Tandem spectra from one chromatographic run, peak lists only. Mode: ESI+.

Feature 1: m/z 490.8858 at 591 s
90.978	28
191.029	24
216.932	25
226.951	100
238.889	24
240.920	75
280.911	27
304.852	26
308.904	81
330.888	37
331.891	28
364.828	23
377.069	33
382.841	22
398.874	48
444.758	27
444.879	37
489.344	49

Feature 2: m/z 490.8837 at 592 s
212.038	18
216.919	25
222.906	58
240.920	100
242.918	18
244.886	20
300.881	24
308.901	42
312.879	18
355.179	14
360.788	15
362.925	18
377.886	27
378.853	17
402.148	19
428.833	25
444.870	24
489.293	26

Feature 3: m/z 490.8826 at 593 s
218.917	30
222.909	19
240.919	62
244.893	53
280.918	20
308.905	100
309.919	22
322.865	31
330.885	24
342.835	22
376.880	40
398.873	28
416.881	26
428.837	30
443.966	24
444.887	63
446.784	22
489.325	20

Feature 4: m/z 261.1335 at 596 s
161.097	9
164.107	11
202.095	9
244.171	12
245.152	8
261.131	100

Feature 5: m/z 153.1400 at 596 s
108.080	13
110.086	12
113.109	13
153.136	100

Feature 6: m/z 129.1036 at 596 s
128.092	16
128.147	14
129.103	100
129.138	23

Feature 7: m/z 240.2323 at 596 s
181.049	29
182.180	3
198.223	17
199.222	20
215.921	4
240.235	100

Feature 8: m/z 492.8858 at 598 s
214.916	100
250.939	79
365.451	22
369.258	20
423.822	20
432.159	20
439.133	23
445.210	24
446.829	19
449.857	19
451.246	19
453.128	21
456.846	21
465.838	26
467.474	19
469.808	19
472.230	22
472.337	25

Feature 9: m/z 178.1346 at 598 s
97.969	39
132.900	44
136.969	79
148.962	83
159.973	87
160.969	58
161.973	100
169.950	66

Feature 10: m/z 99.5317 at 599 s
79.019	38
87.004	7
88.024	100
91.026	3
97.029	82

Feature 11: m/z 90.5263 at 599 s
79.019	52
87.052	4
88.023	100

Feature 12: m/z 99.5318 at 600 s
79.018	30
82.027	4
88.023	100
96.010	5
97.029	47

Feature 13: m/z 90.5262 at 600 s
79.018	27
88.023	100

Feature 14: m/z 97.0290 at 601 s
88.032	100

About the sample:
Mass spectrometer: maXis
Preparation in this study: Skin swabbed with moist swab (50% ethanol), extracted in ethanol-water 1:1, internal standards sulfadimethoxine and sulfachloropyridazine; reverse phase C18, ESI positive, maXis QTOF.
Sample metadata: run type: pooled QC; method: C18 reverse phase, ESI positive, maXis
Data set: Shiseido skin samples
MassIVE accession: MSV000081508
